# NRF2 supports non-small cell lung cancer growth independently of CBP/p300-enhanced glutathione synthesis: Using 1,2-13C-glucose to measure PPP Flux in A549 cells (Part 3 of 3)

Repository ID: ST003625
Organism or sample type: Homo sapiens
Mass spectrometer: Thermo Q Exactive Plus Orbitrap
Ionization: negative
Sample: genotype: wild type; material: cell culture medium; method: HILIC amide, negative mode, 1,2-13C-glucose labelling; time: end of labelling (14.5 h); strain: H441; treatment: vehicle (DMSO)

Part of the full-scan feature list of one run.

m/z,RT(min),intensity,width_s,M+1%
435.071,4.28,2.1e5,2,53
354.050,4.28,1.9e5,2,52
364.951,4.28,1.8e5,2,-
350.028,4.28,1.1e5,6,-
421.074,4.28,9.9e4,2,56
140.960,4.28,3.7e5,1,-
383.053,4.28,2.9e5,3,36
289.712,4.28,2.3e5,2,60
410.049,4.28,1.5e5,5,-
125.899,4.28,1.4e5,2,-
141.071,4.29,6.1e5,2,-
195.050,4.29,2.8e5,3,-
101.980,4.29,1.6e5,2,-
184.937,4.29,1.2e5,5,-
106.040,4.29,1.4e6,1,-
157.970,4.29,1.3e5,1,-
130.040,4.29,1.2e5,2,-
119.946,4.29,1.0e5,2,-
120.056,4.29,1.0e5,2,-
112.998,4.29,9.6e4,2,-
83.024,4.30,7.5e5,2,-
132.056,4.30,1.4e5,2,-
165.022,4.31,1.9e5,5,-
130.930,4.32,1.4e5,3,-
121.013,4.32,1.4e5,3,-
113.023,4.32,1.3e5,5,-
132.928,4.32,1.1e5,4,-
210.007,4.32,1.0e5,3,-
242.103,4.32,1.1e5,2,-
197.048,4.32,9.9e4,2,-
263.012,4.32,2.0e5,3,-
656.997,4.32,1.8e5,3,-
509.022,4.32,1.6e5,3,-
142.995,4.32,1.4e5,5,-
222.030,4.32,1.4e5,3,-
126.055,4.32,1.1e5,1,-
288.007,4.32,1.0e5,2,-
455.014,4.33,1.2e6,2,16
633.036,4.33,9.2e5,2,13
181.009,4.33,8.6e5,3,-
537.017,4.33,6.5e5,2,-
463.012,4.33,6.1e5,4,12
358.995,4.33,3.4e5,1,-
715.039,4.33,3.2e5,2,-
619.020,4.33,2.8e5,1,-
276.992,4.33,2.4e5,2,-
345.016,4.33,2.2e5,2,-
145.050,4.33,1.9e5,2,-
268.130,4.33,1.7e5,1,-
206.004,4.33,1.6e5,3,-
180.037,4.33,1.6e5,3,-
346.260,4.33,1.3e5,2,-
410.988,4.33,1.2e5,1,-
295.085,4.33,1.2e5,3,-
109.985,4.33,1.1e5,3,-
194.988,4.33,1.1e5,3,-
61.227,4.33,1.0e5,2,-
155.031,4.33,1.0e5,4,-
320.997,4.33,1.0e5,5,-
395.149,4.33,9.9e4,2,-
127.995,4.33,8.6e4,4,-
381.009,4.33,1.1e6,4,12
265.075,4.33,1.0e6,2,-
267.090,4.33,6.2e5,3,-
215.014,4.33,5.9e5,3,-
249.025,4.33,5.6e5,2,-
154.993,4.33,5.3e5,2,-
294.982,4.33,4.2e5,2,-
327.057,4.33,3.9e5,2,-
217.011,4.33,3.8e5,2,-
545.015,4.33,3.2e5,4,-
120.015,4.33,3.1e5,3,-
197.092,4.33,2.8e5,2,-
116.933,4.33,2.7e5,5,-
147.946,4.33,2.6e5,6,-
180.041,4.33,2.4e5,2,-
82.002,4.33,2.3e5,3,-
137.026,4.33,1.9e5,3,-
117.000,4.33,1.7e5,2,-
283.029,4.33,1.7e5,6,-
351.112,4.33,1.6e5,2,-
248.847,4.33,1.4e5,2,-
427.018,4.33,1.4e5,3,-
492.990,4.33,1.4e5,3,-
149.944,4.33,1.4e5,4,-
574.993,4.33,1.3e5,4,-
422.149,4.33,1.3e5,1,-
627.018,4.33,1.3e5,4,-
139.802,4.33,1.0e5,4,-
142.245,4.33,9.4e4,4,-
207.046,4.33,9.3e4,5,-
95.979,4.33,9.3e4,7,-
366.993,4.33,8.8e4,5,-
159.101,4.33,8.2e4,2,-
253.075,4.33,8.2e4,3,-
112.984,4.34,4.5e5,4,-
129.055,4.34,4.3e5,142,-
142.243,4.34,1.6e5,3,-
181.034,4.34,1.4e5,3,-
193.921,4.34,1.2e5,3,-
